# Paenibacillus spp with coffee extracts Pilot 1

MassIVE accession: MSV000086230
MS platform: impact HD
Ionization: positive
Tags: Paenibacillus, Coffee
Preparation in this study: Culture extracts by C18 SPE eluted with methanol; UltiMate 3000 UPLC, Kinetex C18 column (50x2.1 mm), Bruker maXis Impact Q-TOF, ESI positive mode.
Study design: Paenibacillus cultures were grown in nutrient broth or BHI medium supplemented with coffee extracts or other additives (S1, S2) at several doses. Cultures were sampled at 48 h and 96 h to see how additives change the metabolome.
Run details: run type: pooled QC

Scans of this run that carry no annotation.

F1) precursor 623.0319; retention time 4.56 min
- ++++ (> 50 %): 540.0035	623.0318
- +++ (20–50 %): 393.9624	475.9880	477.9849	558.0150
- ++ (5–20 %): 287.9334	289.9286	291.9237	331.9420	351.9501	395.9597	413.9693	415.9664	455.9823	457.9756	541.0060
- + (≤ 5 %): 125.9605	267.9255	269.9219	290.9128	311.9340	329.9455	333.9368	373.9555	478.9826

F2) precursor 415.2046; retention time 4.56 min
- ++++ (> 50 %): 119.0543
- ++ (5–20 %): 91.0181	107.0523	120.0575	135.0524
- + (≤ 5 %): 103.0218	105.0356	108.0571	110.0394	115.0208	117.0373	129.0201	133.0355	136.0535	186.9712	195.0666	231.1063	280.1827	336.1092

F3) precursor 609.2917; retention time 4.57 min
- ++++ (> 50 %): 195.0653
- +++ (20–50 %): 119.0541	135.0514
- ++ (5–20 %): 120.0548	138.0373	196.0685	437.1864
- + (≤ 5 %): 70.0257	91.0175	107.0538	110.0401	129.0235	136.0534	147.0398	214.9510	281.1190	336.1111	438.1929

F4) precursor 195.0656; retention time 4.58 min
- ++++ (> 50 %): 138.0376
- +++ (20–50 %): 110.0386	195.0654
- ++ (5–20 %): 83.0231	123.0119
- + (≤ 5 %): 69.0042	70.0258	95.0142	98.0251	109.0065	111.0236	111.0404	120.9978	124.0811	132.9296	136.0219	139.0413	150.9426	154.0468

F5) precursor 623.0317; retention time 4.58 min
- ++++ (> 50 %): 540.0035	623.0314
- +++ (20–50 %): 393.9619	475.9885	477.9844	558.0134
- ++ (5–20 %): 269.9206	289.9282	290.9129	331.9412	351.9497	353.9466	413.9703	415.9651	455.9809	457.9776	541.0071
- + (≤ 5 %): 291.9252	329.9461	373.9547	395.9598	478.9814

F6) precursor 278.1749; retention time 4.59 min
- ++++ (> 50 %): 105.0357	117.0384	191.0626	205.0801	218.0886
- +++ (20–50 %): 91.0181	129.0406	155.0587	178.0520	179.0602	192.0673	203.0639	204.0706	233.1142	278.1740
- ++ (5–20 %): 103.0203	110.0381	115.0237	118.0436	141.0424	156.0604	180.0671	193.0787	206.0837	215.0663	217.0804	219.0930	234.1193

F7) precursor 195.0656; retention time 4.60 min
- ++++ (> 50 %): 138.0375
- +++ (20–50 %): 110.0388	123.0121	195.0654
- ++ (5–20 %): 83.0236	139.0412
- + (≤ 5 %): 69.0043	70.0266	81.0070	95.0129	98.0268	109.0073	111.0207	111.0409	120.9972	124.0806	132.9287	150.9428	153.0403	154.0460

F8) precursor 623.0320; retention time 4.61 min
- ++++ (> 50 %): 540.0037	623.0317
- +++ (20–50 %): 393.9626	455.9812	475.9895	477.9844	558.0145
- ++ (5–20 %): 289.9303	291.9251	331.9429	351.9507	413.9701	415.9660	457.9763	541.0067
- + (≤ 5 %): 125.9614	269.9211	309.9388	333.9382	353.9471	373.9551	395.9576	559.0176

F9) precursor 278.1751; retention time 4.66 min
- ++++ (> 50 %): 91.0191	117.0379	191.0620	218.0887	233.1135
- +++ (20–50 %): 105.0372	155.0578	178.0540	179.0612	192.0694	203.0627	205.0783	278.1748
- ++ (5–20 %): 84.0432	98.9417	103.0221	106.0390	115.0223	118.0416	129.0414	189.0415	190.0543	193.0768	204.0727	206.0799	207.0947	219.0919	234.1150

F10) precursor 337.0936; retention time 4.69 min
- ++++ (> 50 %): 98.9424	104.9587	110.0376	292.9730	308.0740
- +++ (20–50 %): 83.0256	166.9967	231.1055	274.9578	309.0748

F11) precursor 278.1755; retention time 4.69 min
- ++++ (> 50 %): 91.0182	117.0376	191.0628	218.0885
- +++ (20–50 %): 105.0364	155.0586	178.0542	179.0614	192.0673	203.0648	204.0731	205.0792	233.1126
- ++ (5–20 %): 84.0430	86.0606	98.9402	115.0225	116.9549	129.0397	141.0411	142.0472	156.0628	190.0551	193.0755	217.0800	219.0918	234.1149	278.1740

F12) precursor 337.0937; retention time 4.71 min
- ++++ (> 50 %): 70.0240	98.9407	110.0380	116.9570	148.9857	256.9478	308.0769
- +++ (20–50 %): 104.9571	129.0803	157.0312	214.9338	216.9298	252.9518	274.9555	292.9715

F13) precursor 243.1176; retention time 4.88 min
- ++++ (> 50 %): 98.9405
- +++ (20–50 %): 116.9543	134.9679
- ++ (5–20 %): 98.0259	120.0505	124.0568	152.9790	154.0466
- + (≤ 5 %): 102.9362	103.0211	110.0385	153.0402

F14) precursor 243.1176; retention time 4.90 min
- ++++ (> 50 %): 98.9411
- +++ (20–50 %): 116.9535	120.0497	134.9674
- ++ (5–20 %): 98.0247	152.9769	154.0465
- + (≤ 5 %): 124.0572	139.9741

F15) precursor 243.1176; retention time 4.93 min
- ++++ (> 50 %): 98.9412
- +++ (20–50 %): 116.9539
- ++ (5–20 %): 98.0256	120.0490	134.9672	152.9807	154.0475
- + (≤ 5 %): 70.0274	102.9334	124.0530	139.9737	148.0586

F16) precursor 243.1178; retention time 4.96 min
- ++++ (> 50 %): 98.9410
- +++ (20–50 %): 116.9534	134.9677
- ++ (5–20 %): 102.9357	120.0488	124.0560	152.9793	154.0462
- + (≤ 5 %): 70.0257	80.9122	98.0255	153.0399	157.9836

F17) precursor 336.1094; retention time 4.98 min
- ++++ (> 50 %): 336.1083
- +++ (20–50 %): 110.0391
- ++ (5–20 %): 84.0426	98.9409	104.9587	129.0706	148.9869	244.1497

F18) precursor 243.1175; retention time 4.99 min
- ++++ (> 50 %): 98.9411
- +++ (20–50 %): 116.9544
- ++ (5–20 %): 120.0493	134.9661	154.0466
- + (≤ 5 %): 124.0545	152.9806

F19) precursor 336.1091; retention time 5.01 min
- ++++ (> 50 %): 336.1080
- ++ (5–20 %): 84.0440	98.9400	104.9596	110.0394	244.1473	252.9568	256.9482	308.0745
- + (≤ 5 %): 120.0487	148.9842

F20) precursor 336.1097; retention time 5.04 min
- ++++ (> 50 %): 336.1094
- +++ (20–50 %): 110.0383
- ++ (5–20 %): 98.9407	104.9593	116.9551	130.9713	148.9864	308.0759

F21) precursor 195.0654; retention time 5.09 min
- ++++ (> 50 %): 138.0373
- +++ (20–50 %): 110.0390
- ++ (5–20 %): 83.0238	109.0077	123.0124	195.0645
- + (≤ 5 %): 69.0050	70.0254	72.8989	98.0258	111.0244	111.0403	124.0809	132.9273	139.0410	142.9250	154.0461	180.0393

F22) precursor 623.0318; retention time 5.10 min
- ++++ (> 50 %): 540.0034	623.0322
- +++ (20–50 %): 393.9619	455.9821	475.9875	477.9838	558.0141
- ++ (5–20 %): 269.9203	289.9279	329.9467	331.9424	351.9492	353.9456	413.9700	415.9651	457.9755	541.0054
- + (≤ 5 %): 125.9616	287.9317	291.9249	311.9371	333.9358	349.9538	352.9348	373.9539	391.9667	395.9586	478.9847

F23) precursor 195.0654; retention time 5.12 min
- ++++ (> 50 %): 138.0374
- +++ (20–50 %): 110.0385	123.0117	195.0648
- ++ (5–20 %): 83.0229
- + (≤ 5 %): 69.0042	70.0245	81.0094	97.0056	98.0256	109.0075	111.0221	111.0429	124.0129	124.0796	132.9321	139.0417	150.9402	154.0460	169.1102

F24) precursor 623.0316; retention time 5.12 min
- ++++ (> 50 %): 540.0028	623.0317
- +++ (20–50 %): 393.9620	475.9879	477.9841	558.0149
- ++ (5–20 %): 289.9290	290.9134	331.9411	351.9490	353.9454	413.9681	415.9659	455.9820	541.0049
- + (≤ 5 %): 125.9616	269.9216	274.9146	287.9321	291.9239	329.9465	333.9411	371.9630	373.9539	411.9720	457.9796

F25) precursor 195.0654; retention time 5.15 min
- ++++ (> 50 %): 138.0374
- +++ (20–50 %): 110.0385	123.0120	195.0652
- ++ (5–20 %): 83.0235
- + (≤ 5 %): 69.0052	70.0258	72.8971	81.0066	82.0163	98.0263	108.0223	109.0071	111.0226	111.0385	124.0162	132.9307	139.0411	150.9409	154.0485

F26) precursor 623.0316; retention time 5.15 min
- ++++ (> 50 %): 540.0037	623.0310
- +++ (20–50 %): 393.9620	455.9809	475.9880	477.9840	558.0146
- ++ (5–20 %): 269.9215	289.9290	290.9127	291.9239	331.9425	333.9373	351.9492	353.9429	413.9703	415.9648	457.9775	541.0079
- + (≤ 5 %): 125.9611	287.9307	311.9333	329.9478	371.9585	391.9652	395.9601	411.9724	478.9826

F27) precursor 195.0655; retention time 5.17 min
- ++++ (> 50 %): 138.0373
- +++ (20–50 %): 110.0387	195.0651
- ++ (5–20 %): 83.0227	109.0073	123.0117
- + (≤ 5 %): 69.0060	70.0254	97.0044	98.0258	111.0229	111.0409	124.0154	124.0812	132.9288	139.0406	141.1117	150.9452	153.0409	154.0463

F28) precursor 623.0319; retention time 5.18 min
- ++++ (> 50 %): 540.0027	623.0319
- +++ (20–50 %): 393.9626	475.9874	477.9851	558.0148
- ++ (5–20 %): 289.9293	331.9422	333.9363	351.9485	413.9696	415.9648	455.9820	457.9778	541.0056
- + (≤ 5 %): 125.9616	269.9210	274.9176	287.9314	290.9112	291.9269	311.9351	329.9452	353.9448	371.9587	373.9535	391.9680	395.9574

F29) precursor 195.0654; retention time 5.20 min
- ++++ (> 50 %): 138.0373
- +++ (20–50 %): 110.0390	195.0657
- ++ (5–20 %): 83.0237	123.0121
- + (≤ 5 %): 69.0053	70.0253	72.0393	81.0065	97.0039	98.0254	108.0235	109.0065	111.0247	111.0438	124.0804	139.0411	153.0411	154.0490

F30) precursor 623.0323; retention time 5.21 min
- ++++ (> 50 %): 540.0035	623.0314
- +++ (20–50 %): 393.9621	475.9892	477.9843	558.0141
- ++ (5–20 %): 269.9213	289.9277	331.9417	351.9487	373.9555	395.9588	413.9699	415.9644	455.9815	457.9770	541.0075
- + (≤ 5 %): 287.9331	290.9102	291.9236	309.9388	311.9335	329.9469	333.9380	349.9523	353.9440	391.9651	559.0149

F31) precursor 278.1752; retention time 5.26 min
- ++++ (> 50 %): 148.9956	191.0640
- +++ (20–50 %): 91.0184	117.0375	155.0597	205.0815	218.0877	233.1130
- ++ (5–20 %): 105.0367	115.0225	118.0400	120.9974	129.0410	149.9996	156.0632	178.0533	179.0614	190.0549	192.0674	193.0772	203.0655	204.0688	278.1724
- + (≤ 5 %): 98.9405	128.0334	217.0827

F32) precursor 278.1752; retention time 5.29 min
- ++++ (> 50 %): 148.9962
- +++ (20–50 %): 191.0622
- ++ (5–20 %): 91.0183	105.0368	117.0381	120.9972	149.9998	155.0573	178.0521	179.0610	203.0621	204.0710	205.0807	218.0879	233.1132	278.1722
- + (≤ 5 %): 129.0409	141.0438	192.0691	193.0725	201.0237	231.0990

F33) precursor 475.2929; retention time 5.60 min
- ++++ (> 50 %): 251.0296	307.0960	363.1615
- ++ (5–20 %): 104.9566	252.0336	308.1010	364.1630	473.3419
- + (≤ 5 %): 172.9552	186.9751	195.0624	269.0381

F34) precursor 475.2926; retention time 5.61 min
- ++++ (> 50 %): 251.0286	307.0972	363.1608
- ++ (5–20 %): 128.9229	252.0350	308.0986	364.1649
- + (≤ 5 %): 104.9598	172.9546	186.9708	351.4020	419.2275	473.3385

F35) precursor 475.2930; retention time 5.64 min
- ++++ (> 50 %): 251.0297	307.0969
- +++ (20–50 %): 363.1625
- ++ (5–20 %): 104.9583	252.0338	308.0994	364.1666
- + (≤ 5 %): 128.9255	147.0929	172.9544	186.9694	253.0363	269.0402	309.1015	325.1078	365.1705	382.1790	419.2260

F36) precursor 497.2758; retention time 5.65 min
- ++++ (> 50 %): 497.2749
- +++ (20–50 %): 441.2085
- ++ (5–20 %): 442.2163
- + (≤ 5 %): 385.1438

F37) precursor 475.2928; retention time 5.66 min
- ++++ (> 50 %): 251.0297	307.0963	363.1613
- ++ (5–20 %): 252.0332	308.0983	364.1652
- + (≤ 5 %): 104.9572	147.0892	174.9901	186.9718	269.0406	309.1050	325.1115	365.1690	381.1709	419.2267	420.2328

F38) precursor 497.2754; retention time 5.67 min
- ++++ (> 50 %): 497.2757
- +++ (20–50 %): 441.2088
- ++ (5–20 %): 442.2140
- + (≤ 5 %): 104.9581	182.9302	385.1407

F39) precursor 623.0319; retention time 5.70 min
- ++++ (> 50 %): 540.0041	623.0316
- +++ (20–50 %): 393.9625	475.9887	477.9850	558.0143
- ++ (5–20 %): 289.9286	331.9418	351.9500	413.9706	415.9647	455.9821	457.9761	541.0085
- + (≤ 5 %): 269.9200	274.9194	287.9337	290.9131	291.9270	311.9323	329.9479	333.9368	352.9330	353.9450	373.9537	395.9582	478.9784	559.0166

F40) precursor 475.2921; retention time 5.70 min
- ++++ (> 50 %): 251.0295	307.0965	363.1623
- ++ (5–20 %): 104.9595	252.0323	308.1000	364.1645
- + (≤ 5 %): 147.0897	172.9531	174.9922	186.9715	253.0379	269.0421	325.1053	365.1713	419.2301	420.2312	475.2966

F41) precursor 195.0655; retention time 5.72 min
- ++++ (> 50 %): 138.0377
- +++ (20–50 %): 110.0385	123.0117	195.0659
- ++ (5–20 %): 83.0226	109.0060	139.0405
- + (≤ 5 %): 69.0065	70.0236	81.0082	97.0043	98.0258	111.0221	124.0128	136.0234	136.0454	141.1093	153.0373	154.0475

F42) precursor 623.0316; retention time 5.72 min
- ++++ (> 50 %): 540.0034	623.0308
- +++ (20–50 %): 393.9627	477.9842	558.0146
- ++ (5–20 %): 269.9216	289.9294	329.9479	331.9426	351.9484	353.9445	395.9587	413.9689	415.9650	455.9821	475.9882	541.0066
- + (≤ 5 %): 125.9611	287.9333	290.9131	333.9374	373.9553	457.9771	478.9889	619.4392

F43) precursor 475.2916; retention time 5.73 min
- ++++ (> 50 %): 251.0290	307.0967	363.1614
- ++ (5–20 %): 104.9580	128.9233	252.0329	269.0413	308.1016	364.1642
- + (≤ 5 %): 147.0908	172.9559	176.0428	186.9731	195.0625	365.1719	419.2353

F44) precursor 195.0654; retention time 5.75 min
- ++++ (> 50 %): 138.0377
- +++ (20–50 %): 110.0393	123.0116	195.0663
- ++ (5–20 %): 83.0236	98.0257	139.0396
- + (≤ 5 %): 69.0050	70.0253	81.0065	82.0153	100.0412	109.0069	111.0223	132.9295	154.0473

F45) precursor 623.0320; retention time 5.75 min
- ++++ (> 50 %): 540.0023	623.0314
- +++ (20–50 %): 393.9622	455.9817	475.9877	477.9840	558.0143
- ++ (5–20 %): 289.9282	331.9430	351.9499	353.9453	413.9679	415.9636	541.0046	619.4395	620.4414
- + (≤ 5 %): 125.9603	269.9223	287.9335	290.9134	291.9244	329.9443	349.9516	373.9550	457.9785	478.9844	559.0197

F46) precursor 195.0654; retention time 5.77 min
- ++++ (> 50 %): 138.0376
- +++ (20–50 %): 110.0391	123.0118	195.0652
- ++ (5–20 %): 109.0064	139.0395	154.0465
- + (≤ 5 %): 69.0048	70.0263	72.0409	81.0048	82.0154	83.0232	97.0051	98.0252	111.0230	111.0422	116.9386	124.0110	124.0806	136.0221	153.0375	169.1093

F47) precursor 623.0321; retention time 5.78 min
- ++++ (> 50 %): 540.0035	623.0312
- +++ (20–50 %): 455.9821	475.9893	477.9846	558.0146
- ++ (5–20 %): 289.9273	329.9451	331.9418	351.9478	353.9419	393.9619	413.9679	415.9646	457.9775	541.0065	620.4442
- + (≤ 5 %): 125.9615	269.9214	274.9158	287.9333	290.9133	291.9259	333.9379	352.9344	373.9544	478.9783	559.0121

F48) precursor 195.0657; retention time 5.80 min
- ++++ (> 50 %): 138.0374
- +++ (20–50 %): 110.0386	195.0649
- ++ (5–20 %): 83.0237	109.0065	123.0121	154.0456
- + (≤ 5 %): 69.0047	70.0268	72.0441	81.0063	97.0051	98.0247	111.0409	124.0792	136.0207	139.0397	150.9421

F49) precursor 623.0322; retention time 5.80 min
- ++++ (> 50 %): 540.0045	623.0325
- +++ (20–50 %): 393.9628	455.9826	475.9892	477.9849	558.0151
- ++ (5–20 %): 289.9283	331.9418	351.9493	413.9697	415.9662	457.9769	541.0070
- + (≤ 5 %): 269.9221	287.9345	290.9116	333.9399	349.9524	353.9453	478.9791

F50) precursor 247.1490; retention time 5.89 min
- ++++ (> 50 %): 124.0560
- +++ (20–50 %): 120.0501	148.0595
- ++ (5–20 %): 154.0463	165.0892
- + (≤ 5 %): 125.0590

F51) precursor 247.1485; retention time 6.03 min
- ++++ (> 50 %): 124.0557
- +++ (20–50 %): 148.0596	154.0451
- ++ (5–20 %): 83.0227	91.0199	107.0264	120.0477	125.0584	165.0876
